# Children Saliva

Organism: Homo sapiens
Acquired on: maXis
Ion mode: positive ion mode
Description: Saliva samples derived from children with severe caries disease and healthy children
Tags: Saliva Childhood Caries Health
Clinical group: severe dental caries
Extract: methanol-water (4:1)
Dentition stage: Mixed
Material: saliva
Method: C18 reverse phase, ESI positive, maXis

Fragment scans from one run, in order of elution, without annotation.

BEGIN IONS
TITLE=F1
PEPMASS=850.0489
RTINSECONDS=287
241.9569 16
291.9913 13
299.9244 15
339.9428 21
350.9629 16
362.8716 13
433.1408 13
537.8645 13
631.4616 13
689.8368 12
743.9537 17
783.1495 13
807.9961 100
808.9905 28
818.3065 12
844.3571 13
847.3535 12
850.0514 60
END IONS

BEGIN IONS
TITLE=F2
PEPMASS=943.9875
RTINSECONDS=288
189.0527 13
283.1499 23
312.9679 15
359.1930 12
366.9655 16
431.8922 12
508.8112 12
539.3074 13
621.8735 17
664.9428 15
667.3041 20
748.3262 16
757.3558 17
837.0358 17
859.1300 9
870.3252 14
904.8979 15
943.9921 100
END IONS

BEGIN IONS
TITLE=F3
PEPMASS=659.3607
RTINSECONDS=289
116.0031 28
177.0861 100
207.0978 60
213.0024 26
240.9190 27
283.1619 96
315.1786 88
359.2065 30
472.1419 29
476.2354 56
477.2046 41
494.1233 39
494.2324 32
505.2780 40
598.9816 37
629.3452 29
636.0291 27
659.3627 58
END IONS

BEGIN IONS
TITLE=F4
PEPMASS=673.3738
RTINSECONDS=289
94.0786 17
152.8872 14
177.0874 64
207.0987 44
255.9834 14
265.0144 14
271.0553 18
271.9563 13
283.1519 100
300.0281 13
359.0140 16
359.1994 58
359.2411 17
367.9119 18
377.2165 21
394.0229 13
421.1008 17
576.0257 19
END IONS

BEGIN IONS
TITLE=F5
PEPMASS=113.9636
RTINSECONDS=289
97.0112 8
100.9444 5
113.9628 100
END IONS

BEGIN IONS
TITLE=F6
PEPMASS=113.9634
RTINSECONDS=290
90.9469 18
100.9409 10
113.9628 100
END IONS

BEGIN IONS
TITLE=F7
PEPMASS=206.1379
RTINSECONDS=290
113.0620 15
174.1110 24
178.9971 13
184.9959 14
188.1291 18
200.9626 24
206.1404 100
END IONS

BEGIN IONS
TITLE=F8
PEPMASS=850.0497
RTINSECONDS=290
184.0759 10
242.9506 9
244.0255 16
251.0035 15
271.9297 9
319.9349 16
322.0008 9
326.0384 13
357.9460 9
361.8945 11
513.9696 10
557.9819 9
646.2847 10
648.2746 9
674.3005 13
807.9920 100
808.9903 29
850.0516 27
END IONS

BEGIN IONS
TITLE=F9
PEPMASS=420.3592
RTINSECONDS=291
100.9897 24
149.0167 30
162.9831 30
200.0735 28
237.0342 36
295.1302 23
295.8802 22
319.9315 26
340.2008 29
381.7255 38
389.4764 27
395.1678 22
395.1988 24
398.1181 35
398.2450 32
402.3006 22
403.3164 23
420.3596 100
END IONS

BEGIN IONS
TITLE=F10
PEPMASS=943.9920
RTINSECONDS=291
245.0157 14
301.0498 8
321.2482 12
402.8526 9
406.3809 18
423.4745 7
490.8485 10
556.0278 8
681.3795 7
697.8464 16
720.5048 12
732.5401 8
747.0026 9
767.9860 11
768.9353 6
772.6301 13
781.2003 15
943.9958 100
END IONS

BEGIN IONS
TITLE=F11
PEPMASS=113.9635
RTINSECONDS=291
90.9448 12
113.9669 100
END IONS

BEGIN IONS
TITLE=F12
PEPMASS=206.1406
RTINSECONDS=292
112.0708 69
162.0791 97
163.0395 88
165.1146 100
170.1157 72
183.9315 61
184.9792 83
195.9676 55
END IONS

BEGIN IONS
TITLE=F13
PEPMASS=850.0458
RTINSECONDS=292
306.0365 9
318.0195 9
319.9297 10
352.9635 10
353.0169 9
359.9467 9
423.2009 11
532.7025 9
551.7989 11
585.5703 12
619.6307 10
647.6456 13
754.7795 9
808.0001 100
808.1511 10
808.9850 14
809.0674 9
847.2792 9
END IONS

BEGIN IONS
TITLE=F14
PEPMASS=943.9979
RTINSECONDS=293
267.2665 17
374.7748 10
432.7218 12
466.9048 11
563.7465 9
579.5226 10
587.6425 14
601.7595 16
632.6533 11
706.5596 10
732.5378 14
767.6614 13
856.0060 20
916.2068 14
916.5055 11
923.0375 11
941.2571 20
943.9896 100
END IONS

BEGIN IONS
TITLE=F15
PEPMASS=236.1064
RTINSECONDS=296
113.9769 28
160.9767 30
193.9537 21
194.9558 17
196.9633 21
200.1150 29
205.9934 23
213.9202 32
216.0912 100
216.9146 12
217.0811 31
225.0942 99
228.1172 32
234.0457 31
END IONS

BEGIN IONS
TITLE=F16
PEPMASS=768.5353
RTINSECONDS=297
288.9524 2
292.1972 2
302.1896 4
376.2590 100
377.2618 37
378.2678 7
393.2858 67
394.2608 5
394.2876 7
398.2364 8
547.5049 2
751.5283 2
752.5223 3
END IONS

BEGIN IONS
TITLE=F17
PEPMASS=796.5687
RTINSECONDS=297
293.1852 5
313.0148 3
358.2464 2
376.2603 100
377.2638 20
404.9570 2
421.3186 81
422.3221 16
435.3022 2
465.0149 2
773.2435 2
END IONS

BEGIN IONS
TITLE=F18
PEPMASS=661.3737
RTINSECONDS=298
177.0883 43
207.0980 54
208.1005 5
253.1432 5
269.1382 2
283.1509 100
284.1526 12
301.1625 4
302.1644 3
315.1773 96
316.1801 12
359.1971 2
629.3498 4
630.3534 2
END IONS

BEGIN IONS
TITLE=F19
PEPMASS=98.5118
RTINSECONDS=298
83.0959 38
87.0035 100
90.9484 49
END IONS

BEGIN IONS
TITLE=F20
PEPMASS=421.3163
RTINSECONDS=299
165.0479 3
218.1341 6
270.8558 3
275.1746 8
292.2036 3
292.3005 3
293.1831 12
302.1900 9
304.1691 3
339.2145 3
376.2591 100
377.2585 11
378.2613 4
379.1167 3
394.2688 3
395.2720 3
396.1826 3
421.3163 44
END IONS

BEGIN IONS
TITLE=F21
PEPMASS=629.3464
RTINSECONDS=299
177.0871 70
207.1004 25
283.1507 100
315.1762 32
317.1836 17
365.2072 15
376.9511 17
387.2145 21
394.0381 16
394.1747 19
400.7383 13
471.2387 16
478.9764 13
483.1526 13
485.1753 14
564.8000 15
605.9648 21
606.0536 12
END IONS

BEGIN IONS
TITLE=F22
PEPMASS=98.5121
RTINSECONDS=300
87.0064 100
96.0072 77
END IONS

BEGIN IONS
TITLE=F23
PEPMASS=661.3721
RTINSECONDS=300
177.0880 40
207.0983 62
208.1009 7
283.1506 80
284.1596 12
291.0312 9
297.0213 7
312.8688 7
315.1799 100
315.2314 8
316.1792 20
317.1723 8
340.8242 10
491.6584 8
581.6448 8
603.2215 9
629.3627 9
636.9331 8
END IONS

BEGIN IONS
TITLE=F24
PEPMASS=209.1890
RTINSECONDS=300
135.1209 12
135.1422 12
136.1253 28
138.9882 11
140.0726 7
143.9900 27
146.9983 19
167.9973 19
169.0585 19
169.0743 18
179.8918 20
181.0044 13
184.9695 32
189.9444 13
191.1498 4
209.1907 100
END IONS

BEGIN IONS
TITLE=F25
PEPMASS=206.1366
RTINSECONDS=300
137.0085 21
152.0843 25
206.1384 100
END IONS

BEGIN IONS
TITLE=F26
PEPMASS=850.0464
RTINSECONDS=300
179.0698 12
184.0433 13
219.0755 15
226.9079 13
299.9282 10
339.9273 10
541.1271 11
592.0147 11
675.9799 40
703.5438 10
742.8751 13
758.0485 17
765.4272 10
783.0488 16
786.5063 10
807.9945 100
809.0314 17
850.0463 50
END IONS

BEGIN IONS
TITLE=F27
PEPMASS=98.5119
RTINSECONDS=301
77.9999 33
87.0055 100
90.0020 36
90.9493 32
96.0089 49
END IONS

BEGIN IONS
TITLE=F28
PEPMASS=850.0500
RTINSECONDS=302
161.0993 8
245.9351 8
248.9191 14
257.9788 12
320.9129 8
323.0374 9
359.9477 10
360.9418 16
417.1636 8
513.3032 11
565.4634 8
607.5517 10
629.0582 7
758.7574 9
808.0002 100
808.1163 8
809.0174 41
850.0626 17
END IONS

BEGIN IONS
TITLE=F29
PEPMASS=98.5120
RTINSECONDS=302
77.9983 36
82.9981 56
87.0053 100
END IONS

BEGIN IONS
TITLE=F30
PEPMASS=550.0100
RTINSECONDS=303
115.9586 32
249.1472 10
380.8241 10
424.4899 11
433.4847 10
454.0107 9
469.1523 9
471.9839 10
482.5063 10
491.1403 9
498.3400 10
509.9881 10
525.9885 12
526.5020 10
527.0043 100
527.5049 13
527.9927 20
538.5191 17
END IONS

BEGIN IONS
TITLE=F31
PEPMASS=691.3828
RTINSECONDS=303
143.1073 7
177.0884 67
177.1216 7
178.0867 7
207.0975 86
253.1370 10
265.2865 7
283.1500 100
284.1511 12
315.1783 45
345.1895 30
346.1862 12
346.2279 7
347.1964 8
377.2228 8
397.0724 6
597.3372 7
627.3357 11
END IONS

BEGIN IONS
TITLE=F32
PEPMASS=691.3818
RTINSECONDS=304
177.0865 29
207.1000 49
208.0987 9
223.1284 7
239.1264 10
253.1404 9
283.1504 100
284.1566 11
315.1797 48
316.1753 9
345.1882 40
359.1990 8
477.9701 7
572.1213 10
611.0314 7
622.8063 9
639.9764 7
659.3672 19
END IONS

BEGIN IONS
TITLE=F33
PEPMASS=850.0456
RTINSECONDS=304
225.0933 7
271.9351 8
314.9280 10
337.9486 11
387.9508 6
394.3986 8
423.7698 8
439.8422 7
470.0137 8
523.9496 9
532.1528 11
657.0089 7
675.9831 17
719.2131 7
719.8918 7
808.0034 100
809.0190 22
850.0440 25
END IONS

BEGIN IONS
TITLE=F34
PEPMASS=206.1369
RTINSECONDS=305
77.0787 7
149.0604 8
165.0393 10
170.1171 9
171.0089 5
181.9650 7
183.9456 7
186.9515 3
206.1409 100
END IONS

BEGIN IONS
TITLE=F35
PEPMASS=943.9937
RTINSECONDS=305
283.1482 34
325.1208 34
328.0168 17
362.7951 19
369.9762 26
392.8390 26
426.8810 23
463.1164 28
573.7618 17
586.0792 23
599.2250 18
642.9271 19
694.6088 22
776.8258 18
792.5490 16
843.1699 24
856.3680 29
943.9831 100
END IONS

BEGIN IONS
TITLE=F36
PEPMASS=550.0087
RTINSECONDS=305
113.9545 10
115.9599 29
123.0519 9
176.9921 9
361.2117 9
374.2664 9
452.0241 8
470.9845 10
517.9868 12
526.9901 100
527.0659 11
527.4899 33
527.9937 15
529.9875 8
537.0060 10
538.5087 28
539.0074 15
550.0166 23
END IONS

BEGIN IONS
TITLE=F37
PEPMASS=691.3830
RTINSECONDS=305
115.9654 9
177.0883 30
178.0863 12
207.0958 75
209.1308 9
239.1206 11
276.0364 9
283.1496 100
284.1481 21
285.1895 9
301.1829 8
313.1687 11
315.1865 27
337.9561 8
345.1879 70
597.3379 11
617.9274 8
659.3521 28
END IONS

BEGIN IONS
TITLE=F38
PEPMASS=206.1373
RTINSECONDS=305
118.9486 6
121.0137 56
131.9286 33
143.9955 28
152.9737 22
158.9834 31
161.0977 42
164.1160 38
184.9744 28
185.0515 38
188.1259 5
189.1341 27
206.1406 100
END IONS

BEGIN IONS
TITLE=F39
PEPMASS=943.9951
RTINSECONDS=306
198.0285 8
220.0446 15
277.1184 8
283.1258 9
308.9501 10
498.1906 10
518.4975 14
539.4963 9
543.0095 11
561.3392 11
566.9976 9
703.8973 9
723.9802 9
751.8303 9
891.8439 16
911.2083 9
925.5234 11
943.9850 100
END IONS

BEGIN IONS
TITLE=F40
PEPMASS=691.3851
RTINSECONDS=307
177.0548 7
177.0881 69
198.0109 9
207.1005 61
283.1509 100
284.1532 19
315.1787 28
316.1729 10
329.1833 8
334.0837 8
343.1705 6
345.1851 56
395.1241 6
541.1980 9
563.2235 7
650.9413 8
659.3575 20
665.9900 7
END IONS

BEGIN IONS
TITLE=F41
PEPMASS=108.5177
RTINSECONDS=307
76.9991 68
77.9988 73
82.9967 44
87.0069 80
97.9502 59
98.0161 100
99.9478 82
END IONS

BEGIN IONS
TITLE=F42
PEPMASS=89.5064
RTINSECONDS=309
78.4985 23
82.9911 16
87.0042 100
87.5037 25
89.5102 23
END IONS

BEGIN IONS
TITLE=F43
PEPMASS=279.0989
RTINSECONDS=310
85.0676 9
107.0873 6
144.0433 5
146.9402 4
149.0278 2
154.1587 5
160.9667 4
213.9148 2
220.8785 4
236.9384 4
243.2056 4
261.1789 4
279.0985 100
END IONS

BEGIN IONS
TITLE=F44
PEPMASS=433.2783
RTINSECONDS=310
111.0419 4
119.0858 100
120.0887 7
121.0935 4
135.0798 36
147.0405 4
147.0662 8
165.1220 6
177.0876 12
207.0974 5
279.1259 5
281.1360 36
282.1361 7
361.0509 4
390.2825 7
406.0758 4
415.2113 86
416.2152 31
END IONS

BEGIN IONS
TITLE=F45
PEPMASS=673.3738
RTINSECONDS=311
160.0483 5
177.0876 70
178.0943 11
207.0988 91
208.0940 7
253.1331 9
254.1435 5
283.1512 99
284.1552 10
301.1635 9
329.1907 8
359.2043 100
360.2073 13
377.2243 7
437.1908 16
437.3044 5
438.1957 5
673.3707 34
END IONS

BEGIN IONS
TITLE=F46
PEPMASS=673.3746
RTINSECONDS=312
111.1123 12
177.0887 55
190.0110 7
192.9332 7
207.0968 93
208.1091 7
283.1503 100
283.2184 8
289.0395 9
342.0709 8
345.2042 8
359.2036 73
360.2008 11
360.2238 9
370.6801 8
377.2173 11
541.0793 8
673.3760 39
END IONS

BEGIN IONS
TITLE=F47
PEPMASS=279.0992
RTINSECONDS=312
90.9781 7
95.0495 8
163.9022 7
177.0204 10
188.9145 11
212.9790 12
230.9580 10
238.0557 7
240.0264 8
257.0830 8
261.1780 9
261.2259 11
272.1595 6
279.1011 100
END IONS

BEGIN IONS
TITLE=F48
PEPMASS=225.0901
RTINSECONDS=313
85.1191 16
97.9679 20
115.9767 16
116.9735 16
141.9357 12
141.9596 23
143.9573 15
161.9659 13
183.9889 11
189.0275 12
197.0964 53
197.1378 17
198.1050 11
203.9968 12
208.9860 13
209.1330 12
210.9610 21
225.0890 100
END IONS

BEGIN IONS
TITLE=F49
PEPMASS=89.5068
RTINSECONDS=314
77.8762 10
77.9994 19
79.4149 5
87.0035 100
87.5051 10
87.5799 3
END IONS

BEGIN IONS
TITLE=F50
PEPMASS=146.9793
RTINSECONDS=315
121.9826 4
130.0048 17
132.9660 13
133.9493 5
146.9804 100
END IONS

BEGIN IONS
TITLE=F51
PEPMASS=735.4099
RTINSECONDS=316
177.0888 43
178.0886 10
207.0984 99
208.1008 10
253.1488 8
283.1505 100
284.1562 15
285.1541 4
329.1910 6
359.2024 100
360.2046 17
377.2122 12
378.2163 3
389.2089 13
673.3687 15
703.3840 93
704.3894 38
705.3911 9
END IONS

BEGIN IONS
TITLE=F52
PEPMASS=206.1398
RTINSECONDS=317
76.0747 19
105.9332 21
116.9679 15
118.9662 19
131.9739 17
160.9927 21
174.9864 18
184.8711 4
186.9516 21
188.1303 5
206.1409 100
END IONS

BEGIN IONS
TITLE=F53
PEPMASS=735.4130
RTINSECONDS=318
177.0870 75
207.0995 71
210.9812 11
254.1436 9
280.2649 10
283.1507 68
284.1544 21
284.2565 13
291.1915 11
301.1661 14
359.2079 100
360.2178 16
377.2087 19
389.2068 9
603.0710 10
673.3704 37
703.3792 70
704.3860 59
END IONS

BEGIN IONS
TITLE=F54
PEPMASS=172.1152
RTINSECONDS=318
88.0726 8
90.9046 5
90.9835 5
114.9634 4
116.0479 7
125.9921 8
129.9315 13
130.0034 9
131.9282 85
132.0015 16
144.0510 9
145.0438 4
148.0114 4
149.9391 100
150.0115 14
167.9569 7
172.1189 7
END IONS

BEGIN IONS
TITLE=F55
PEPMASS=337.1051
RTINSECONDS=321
113.0616 8
165.9673 8
183.1721 18
200.0307 10
223.9674 13
249.1827 12
254.8927 15
276.0005 11
277.1721 9
296.7471 15
296.9428 9
298.0747 9
306.0859 10
313.1729 14
317.0227 8
319.2893 24
335.2181 7
337.1043 100
END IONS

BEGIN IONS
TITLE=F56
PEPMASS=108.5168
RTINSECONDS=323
81.9359 17
86.0058 15
87.0056 100
90.9035 28
98.9861 10
99.0345 12
99.0610 7
100.0612 4
END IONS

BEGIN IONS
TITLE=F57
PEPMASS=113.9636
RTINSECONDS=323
93.9679 4
113.9624 100
END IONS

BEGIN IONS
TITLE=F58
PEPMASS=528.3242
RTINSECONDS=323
240.2339 100
241.2352 33
254.0562 12
285.1507 13
293.2010 12
296.8512 14
306.1353 10
309.1614 14
312.8992 19
329.1731 14
356.0060 16
359.7842 13
445.0109 12
450.3730 12
450.7942 15
499.1971 12
511.8310 13
528.3212 12
END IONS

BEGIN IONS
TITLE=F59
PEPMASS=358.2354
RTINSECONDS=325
115.9594 8
123.0092 10
133.0334 9
147.0269 7
153.0801 8
173.9382 7
190.9652 13
207.0964 7
209.1512 8
232.1077 9
249.1894 8
251.2417 7
302.1757 10
318.9567 7
331.1566 9
343.2493 10
356.2942 9
358.2345 100
END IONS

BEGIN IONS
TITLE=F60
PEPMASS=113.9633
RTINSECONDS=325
90.9476 16
100.9453 6
113.9640 100
END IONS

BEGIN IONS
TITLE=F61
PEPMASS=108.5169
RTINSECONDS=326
77.9993 100
87.0053 82
87.0299 35
87.0824 38
90.8860 58
99.9481 35
END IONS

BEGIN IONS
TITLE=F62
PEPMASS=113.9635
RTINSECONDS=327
90.9479 6
113.9634 100
END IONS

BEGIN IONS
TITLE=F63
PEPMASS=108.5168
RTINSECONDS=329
82.0001 100
87.0054 60
90.9470 58
99.0051 13
END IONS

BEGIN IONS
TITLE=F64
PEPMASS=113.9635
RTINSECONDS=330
75.9465 5
100.9446 14
108.9557 6
113.9644 100
END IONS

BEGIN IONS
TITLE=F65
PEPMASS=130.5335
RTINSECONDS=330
86.0199 75
88.9553 100
111.0201 95
113.9631 100
120.0268 93
END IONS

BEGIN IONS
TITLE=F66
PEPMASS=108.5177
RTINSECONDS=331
75.4964 5
77.9980 19
88.5032 8
89.5060 48
97.5126 29
98.5113 100
END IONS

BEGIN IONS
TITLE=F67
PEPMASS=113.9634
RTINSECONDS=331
86.0571 9
90.9505 4
101.9431 6
113.9641 100
END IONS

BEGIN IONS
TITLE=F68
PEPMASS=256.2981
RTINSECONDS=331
117.0899 8
134.0722 13
135.1179 12
148.9357 14
165.1075 15
189.0051 14
211.2066 11
229.1970 4
233.1293 16
233.2047 13
237.2169 10
256.3006 100
END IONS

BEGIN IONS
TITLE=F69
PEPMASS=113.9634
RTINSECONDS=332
75.9492 8
86.9408 8
113.9635 100
END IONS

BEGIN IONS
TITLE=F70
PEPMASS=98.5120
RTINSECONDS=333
77.9972 35
78.9028 4
82.9952 19
86.0057 61
87.0046 100
90.0096 31
END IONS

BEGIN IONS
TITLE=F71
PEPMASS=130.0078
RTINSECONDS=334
119.0144 23
130.0079 100
END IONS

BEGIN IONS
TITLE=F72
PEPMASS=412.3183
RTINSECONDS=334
97.0997 15
111.0366 9
123.1192 10
126.0266 14
143.0234 7
177.0963 13
192.0350 11
204.1004 9
279.1031 9
291.2075 12
358.0139 13
362.0549 10
367.2549 12
368.1712 8
370.1967 11
372.7729 8
410.3453 8
412.3158 100
END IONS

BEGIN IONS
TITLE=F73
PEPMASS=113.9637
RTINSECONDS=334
90.9473 6
113.9634 100
END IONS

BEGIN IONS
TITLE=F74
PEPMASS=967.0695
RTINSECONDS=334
267.2840 5
268.9200 4
315.1535 4
317.9404 4
481.9423 5
565.3284 4
565.9644 6
584.4326 4
655.2928 5
657.7029 6
727.7714 4
774.8917 5
779.7874 5
790.0002 11
790.9810 5
908.0518 4
922.0182 100
923.0129 24
END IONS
